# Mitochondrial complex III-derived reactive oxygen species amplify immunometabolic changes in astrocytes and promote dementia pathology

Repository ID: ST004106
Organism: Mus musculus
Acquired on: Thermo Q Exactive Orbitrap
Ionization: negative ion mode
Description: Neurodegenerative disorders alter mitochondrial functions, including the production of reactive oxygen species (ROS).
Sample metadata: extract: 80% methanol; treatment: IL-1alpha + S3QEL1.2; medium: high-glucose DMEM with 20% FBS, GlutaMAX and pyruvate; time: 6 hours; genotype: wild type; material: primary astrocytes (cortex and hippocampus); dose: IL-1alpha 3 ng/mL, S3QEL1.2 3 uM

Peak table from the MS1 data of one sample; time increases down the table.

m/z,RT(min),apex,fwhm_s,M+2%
193.018,11.23,4.0e4,6,-
322.113,11.23,3.9e4,8,-
364.023,11.23,3.7e4,11,-
150.019,11.23,3.3e4,30,-
237.061,11.23,3.1e4,9,-
76.521,11.25,2.5e5,17,-
511.124,11.25,1.3e5,17,-
354.053,11.25,6.0e4,9,-
334.126,11.25,5.2e4,13,-
144.038,11.25,5.0e4,29,-
177.034,11.25,4.9e4,11,-
230.022,11.27,1.7e5,17,-
388.000,11.27,7.3e4,12,-
386.016,11.27,7.3e4,10,-
205.072,11.27,6.3e4,18,-
123.902,11.27,6.2e4,33,-
316.115,11.27,4.0e4,11,-
135.050,11.27,3.6e4,11,-
324.084,11.27,2.8e4,10,-
796.226,11.29,4.3e5,12,17
83.025,11.29,1.5e5,94,-
146.025,11.29,1.5e5,36,-
818.208,11.29,1.3e5,11,-
241.012,11.29,1.1e5,13,-
306.215,11.29,9.1e4,17,-
388.066,11.29,4.8e4,10,-
360.070,11.29,4.7e4,8,-
172.061,11.29,4.1e4,11,-
115.051,11.29,3.8e4,19,-
166.054,11.29,2.9e4,8,-
203.030,11.29,2.9e4,9,-
555.116,11.31,1.7e5,10,-
110.025,11.31,1.3e5,88,-
309.084,11.31,1.1e5,18,-
257.176,11.31,8.4e4,79,-
657.124,11.31,8.1e4,13,-
548.095,11.31,6.8e4,8,-
344.032,11.31,6.6e4,24,-
401.130,11.31,5.6e4,20,-
277.050,11.31,4.8e4,15,-
393.038,11.31,4.4e4,7,-
410.049,11.31,4.0e4,11,-
446.009,11.31,3.3e4,11,-
611.198,11.33,1.7e5,10,-
406.001,11.33,1.1e5,12,-
341.109,11.33,7.6e4,29,-
386.002,11.33,6.8e4,12,-
254.078,11.33,6.0e4,18,-
260.088,11.33,5.2e4,11,-
794.263,11.33,4.3e4,8,-
253.092,11.33,3.6e4,19,-
258.062,11.33,3.6e4,10,-
82.954,11.35,4.3e5,20,-
75.009,11.35,3.9e5,70,-
403.059,11.35,3.5e5,18,17
146.038,11.35,3.4e5,14,-
305.099,11.35,9.0e4,13,-
167.046,11.35,5.4e4,77,-
640.133,11.35,5.4e4,8,-
195.041,11.35,3.1e4,5,-
334.070,11.35,2.9e4,10,-
211.001,11.37,4.4e5,13,-
404.052,11.37,2.5e5,15,-
327.076,11.37,1.3e5,13,-
554.176,11.37,1.2e5,11,-
271.022,11.37,8.7e4,12,-
633.181,11.37,8.0e4,11,-
430.159,11.37,6.9e4,8,-
377.001,11.37,6.6e4,17,-
230.012,11.37,5.7e4,12,-
154.051,11.37,5.5e4,33,-
225.986,11.37,4.2e4,6,-
487.180,11.37,3.7e4,12,-
178.051,11.37,3.6e4,6,-
256.919,11.37,3.3e4,10,-
326.097,11.39,1.4e5,14,-
431.090,11.39,1.4e5,18,-
475.096,11.39,8.8e4,12,-
117.056,11.39,8.4e4,88,-
335.074,11.39,6.4e4,13,-
139.017,11.39,6.3e4,37,-
295.093,11.39,4.9e4,8,-
173.056,11.39,4.4e4,13,-
169.025,11.39,4.3e4,15,-
82.041,11.39,3.6e4,36,-
122.033,11.39,3.4e4,24,-
366.043,11.39,3.0e4,8,-
269.075,11.41,1.4e5,12,-
143.108,11.41,9.8e4,82,-
576.159,11.41,8.7e4,12,-
591.181,11.41,5.6e4,11,-
165.055,11.41,5.5e4,77,-
133.052,11.41,5.5e4,12,-
164.035,11.41,5.3e4,79,-
103.004,11.41,3.8e4,23,-
180.030,11.41,3.4e4,11,-
168.027,11.43,3.5e5,14,-
382.550,11.43,2.4e5,14,-
202.072,11.43,1.3e5,15,-
201.981,11.43,1.3e5,14,-
343.090,11.43,8.9e4,12,-
192.991,11.43,6.2e4,12,-
248.090,11.43,5.1e4,12,-
263.088,11.43,4.9e4,10,-
344.076,11.43,4.7e4,11,-
114.936,11.43,4.6e4,42,-
184.985,11.43,4.4e4,12,-
113.061,11.43,4.1e4,54,-
489.164,11.43,3.7e4,8,-
155.021,11.43,3.3e4,26,-
245.971,11.45,3.3e5,14,-
329.111,11.45,3.2e5,14,-
164.071,11.45,1.7e5,91,-
426.035,11.45,1.2e5,24,-
427.156,11.45,1.1e5,11,-
416.128,11.45,7.6e4,10,-
243.044,11.45,6.4e4,36,-
129.032,11.45,6.2e4,12,-
438.110,11.45,5.1e4,5,-
206.012,11.45,4.4e4,6,-
498.147,11.45,4.2e4,8,-
222.044,11.45,3.7e4,6,-
139.007,11.45,2.9e4,19,-
204.004,11.47,3.9e5,18,-
337.063,11.47,3.8e5,11,-
244.022,11.47,3.7e5,12,-
183.970,11.47,2.7e5,13,-
315.068,11.47,2.7e5,11,19
280.103,11.47,2.5e5,13,-
293.099,11.47,1.9e5,11,-
331.055,11.47,1.5e5,13,-
497.094,11.47,1.4e5,13,-
363.097,11.47,1.2e5,12,-
615.126,11.47,9.9e4,14,-
128.040,11.47,9.8e4,17,-
130.039,11.47,9.1e4,20,-
283.264,11.47,8.2e4,91,-
766.107,11.47,8.1e4,14,-
322.071,11.47,8.0e4,13,-
184.061,11.47,7.5e4,85,-
359.044,11.47,6.9e4,7,-
317.057,11.47,6.4e4,8,-
151.051,11.47,6.1e4,76,-
469.126,11.47,5.6e4,11,-
283.105,11.47,5.5e4,13,-
413.080,11.47,4.8e4,7,-
156.005,11.47,4.2e4,56,-
448.016,11.47,3.9e4,11,-
184.971,11.47,3.8e4,8,-
288.109,11.47,3.8e4,6,-
229.083,11.49,3.3e5,12,-
455.095,11.49,2.2e5,10,-
320.011,11.49,2.1e5,14,-
475.113,11.49,1.6e5,13,-
152.002,11.49,1.6e5,12,-
488.162,11.49,1.3e5,12,-
441.099,11.49,1.2e5,7,-
286.076,11.49,1.1e5,10,-
228.036,11.49,1.1e5,15,-
337.050,11.49,1.0e5,11,-
250.019,11.49,9.5e4,12,-
450.172,11.49,8.3e4,10,-
345.070,11.49,6.5e4,16,-
156.998,11.49,5.9e4,76,-
353.036,11.49,5.6e4,5,-
243.029,11.49,5.1e4,7,-
139.999,11.49,4.2e4,38,-
476.164,11.49,4.1e4,7,-
227.960,11.49,3.6e4,10,-
124.007,11.51,4.3e5,13,-
228.049,11.51,1.8e5,13,-
321.087,11.51,5.9e4,10,-
573.126,11.51,5.7e4,8,-
397.987,11.51,5.5e4,11,-
327.997,11.51,5.5e4,7,-
885.547,11.51,3.3e4,12,-
257.078,11.53,1.9e5,10,-
193.035,11.53,1.9e5,23,-
146.001,11.53,1.4e5,8,-
146.034,11.53,1.1e5,15,-
364.037,11.53,8.7e4,12,-
351.066,11.53,8.0e4,8,-
331.072,11.53,8.0e4,11,-
192.034,11.53,7.4e4,10,-
455.114,11.53,5.9e4,7,-
204.033,11.53,5.7e4,19,-
373.060,11.53,4.1e4,6,-
351.078,11.55,1.8e5,11,-
329.084,11.55,1.4e5,10,-
252.000,11.55,1.3e5,17,-
196.028,11.55,1.3e5,11,-
322.114,11.55,1.1e5,11,-
161.058,11.55,1.1e5,11,-
344.019,11.55,8.1e4,10,-
307.114,11.55,7.9e4,11,-
406.018,11.55,6.6e4,10,-
275.089,11.55,5.5e4,10,-
367.052,11.55,5.4e4,10,-
595.108,11.55,5.1e4,7,-
157.025,11.55,4.9e4,7,-
477.076,11.55,4.4e4,7,-
412.145,11.55,4.2e4,7,-
291.027,11.55,3.9e4,33,-
489.126,11.55,3.8e4,8,-
115.051,11.55,3.7e4,27,-
140.994,11.55,3.5e4,25,-
637.106,11.55,2.9e4,7,-
220.028,11.57,2.0e5,12,-
206.001,11.57,1.4e5,17,-
128.030,11.57,8.3e4,32,-
154.087,11.57,7.1e4,77,-
202.018,11.57,7.0e4,10,-
127.040,11.57,6.7e4,77,-
343.127,11.57,6.5e4,11,-
468.010,11.57,6.5e4,12,-
469.110,11.57,6.4e4,8,-
491.091,11.57,5.5e4,6,-
223.024,11.57,5.3e4,7,-
108.045,11.57,4.9e4,62,-
217.071,11.57,4.7e4,26,-
511.108,11.57,4.3e4,8,-
135.895,11.57,3.8e4,10,-
258.038,11.59,3.2e5,11,-
144.066,11.59,3.1e5,34,-
280.020,11.59,2.2e5,11,-
218.020,11.59,1.8e5,8,-
343.112,11.59,1.5e5,7,-
259.986,11.59,1.1e5,10,-
365.093,11.59,1.1e5,7,-
94.981,11.59,1.1e5,76,-
302.099,11.59,7.6e4,11,-
866.352,11.59,6.6e4,17,-
197.986,11.59,6.4e4,11,-
334.027,11.59,5.1e4,5,-
220.017,11.59,5.0e4,6,-
269.089,11.59,4.8e4,19,-
343.100,11.59,4.2e4,7,-
130.015,11.59,4.0e4,18,-
387.075,11.59,3.9e4,6,-
95.014,11.59,3.7e4,7,-
253.092,11.59,3.6e4,6,-
449.055,11.59,3.4e4,11,-
182.043,11.61,3.5e5,11,-
294.083,11.61,1.6e5,8,-
160.056,11.61,1.5e5,8,-
156.001,11.61,8.6e4,78,-
441.079,11.61,7.8e4,10,-
302.002,11.61,6.4e4,7,-
132.018,11.61,4.9e4,12,-
268.049,11.61,4.7e4,13,-
315.096,11.61,4.2e4,10,-
126.031,11.63,1.1e5,12,-
132.022,11.63,9.8e4,19,-
112.004,11.63,9.7e4,109,-
294.036,11.63,9.0e4,8,-
420.034,11.63,6.2e4,8,-
227.015,11.63,4.2e4,59,-
178.051,11.63,3.6e4,6,-
267.072,11.65,2.2e5,16,-
71.014,11.65,1.6e5,81,-
259.057,11.65,1.6e5,12,-
132.070,11.65,1.0e5,19,-
307.151,11.65,9.9e4,18,-
323.047,11.65,6.6e4,11,-
383.972,11.65,6.4e4,12,-
139.051,11.65,4.8e4,77,-
230.944,11.65,4.4e4,15,-
402.125,11.65,4.1e4,5,-
154.026,11.65,3.6e4,11,-
176.035,11.65,3.3e4,13,-
305.995,11.67,1.3e5,17,-
418.069,11.67,8.1e4,13,-
239.017,11.67,5.6e4,18,-
483.077,11.67,4.8e4,7,-
344.917,11.67,4.7e4,9,-
461.096,11.67,4.0e4,10,-
271.105,11.67,3.9e4,12,-
266.004,11.69,4.0e5,20,-
217.083,11.69,2.8e5,16,-
251.989,11.69,2.3e5,13,-
189.989,11.69,1.9e5,16,-
440.050,11.69,7.7e4,12,-
191.986,11.69,6.9e4,15,-
866.852,11.69,5.7e4,16,-
217.008,11.69,5.3e4,9,-
429.059,11.69,4.6e4,9,-
215.067,11.69,4.6e4,17,-
442.070,11.69,4.5e4,10,-
399.978,11.69,4.0e4,7,-
244.959,11.69,4.0e4,6,-
116.043,11.69,2.8e4,9,-
210.910,11.71,1.8e5,12,-
222.978,11.71,1.3e5,11,-
231.955,11.71,1.3e5,13,-
214.033,11.71,1.2e5,12,-
230.007,11.71,1.1e5,12,-
282.944,11.71,1.0e5,9,-
143.976,11.71,8.7e4,12,-
208.962,11.71,7.4e4,13,-
421.024,11.71,6.2e4,10,-
309.032,11.71,5.7e4,9,-
139.017,11.71,5.5e4,38,-
303.023,11.71,5.4e4,9,-
265.067,11.71,5.2e4,7,-
171.139,11.71,4.5e4,49,-
309.019,11.71,4.3e4,5,-
190.951,11.71,4.0e4,9,-
287.986,11.71,3.5e4,15,-
285.979,11.71,3.4e4,7,-
266.940,11.73,4.0e5,15,-
154.012,11.73,1.5e5,12,-
131.991,11.73,8.6e4,13,-
407.011,11.73,7.7e4,12,-
359.032,11.73,5.5e4,9,-
326.907,11.73,4.7e4,13,-
378.026,11.73,4.4e4,7,-
577.232,11.73,4.4e4,18,-
386.096,11.73,4.2e4,7,-
288.888,11.73,4.1e4,7,-
267.939,11.73,3.7e4,10,-
399.029,11.73,3.3e4,6,-
180.030,11.73,3.3e4,19,-
433.085,11.73,2.8e4,6,-
580.121,11.75,1.9e5,13,-
428.056,11.75,1.7e5,9,-
203.023,11.75,1.6e5,72,-
308.082,11.75,7.4e4,18,-
192.988,11.75,6.4e4,15,-
548.149,11.75,5.2e4,9,-
211.971,11.75,4.4e4,11,-
169.025,11.75,4.3e4,7,-
115.921,11.75,4.1e4,11,-
151.061,11.75,3.0e4,12,-
121.029,11.77,3.9e5,407,-
179.014,11.77,1.6e5,65,-
146.025,11.77,1.6e5,60,-
317.060,11.77,1.5e5,10,-
214.021,11.77,9.5e4,16,-
272.883,11.77,9.2e4,24,-
193.017,11.77,8.4e4,9,-
213.017,11.77,7.0e4,19,-
236.015,11.77,6.9e4,12,-
168.944,11.77,5.6e4,13,-
380.077,11.77,4.5e4,7,-
602.103,11.77,4.4e4,9,-
296.086,11.77,3.7e4,10,-
119.025,11.77,3.6e4,18,-
138.056,11.77,3.4e4,23,-
150.019,11.77,3.1e4,9,-
165.019,11.79,3.3e5,19,-
145.051,11.79,2.4e5,89,-
243.062,11.79,2.4e5,11,-
92.975,11.79,1.7e5,100,-
248.077,11.79,1.6e5,11,-
392.997,11.79,6.5e4,12,-
447.003,11.79,6.1e4,10,-
371.014,11.79,5.3e4,11,-
213.052,11.79,4.7e4,23,-
185.057,11.81,1.7e5,16,-
157.050,11.81,1.7e5,16,-
99.045,11.81,1.7e5,24,-
547.083,11.81,1.4e5,9,-
372.963,11.81,9.0e4,12,-
179.046,11.81,8.3e4,18,-
246.062,11.81,7.9e4,12,-
436.086,11.81,7.1e4,7,-
444.071,11.81,7.0e4,7,-
458.067,11.81,6.8e4,7,-
569.064,11.81,6.2e4,5,-
302.037,11.81,5.2e4,11,-
296.015,11.81,3.9e4,6,-
172.061,11.81,3.6e4,18,-
229.029,11.81,2.8e4,5,-
343.991,11.83,3.3e5,17,-
255.233,11.83,1.7e5,87,-
195.906,11.83,1.5e5,33,-
355.041,11.83,1.5e5,10,-
330.997,11.83,1.2e5,11,-
449.092,11.83,1.2e5,10,-
342.995,11.83,1.1e5,12,-
136.991,11.83,7.3e4,49,-
195.041,11.83,5.4e4,22,-
208.028,11.83,5.3e4,10,-
173.045,11.83,5.3e4,40,-
818.589,11.83,4.9e4,23,-
248.043,11.83,4.4e4,18,-
390.070,11.83,4.2e4,11,-
136.048,11.83,3.8e4,48,-
233.154,11.83,3.3e4,39,-
406.901,11.83,3.3e4,11,-
265.018,11.85,3.2e5,15,-
132.041,11.85,3.2e5,13,-
120.038,11.85,1.3e5,84,-
295.031,11.85,8.4e4,11,-
89.036,11.85,6.4e4,16,-
281.999,11.85,6.0e4,10,-
461.086,11.85,5.4e4,8,-
162.031,11.85,5.0e4,17,-
347.071,11.85,4.8e4,5,-
168.836,11.85,4.8e4,8,-
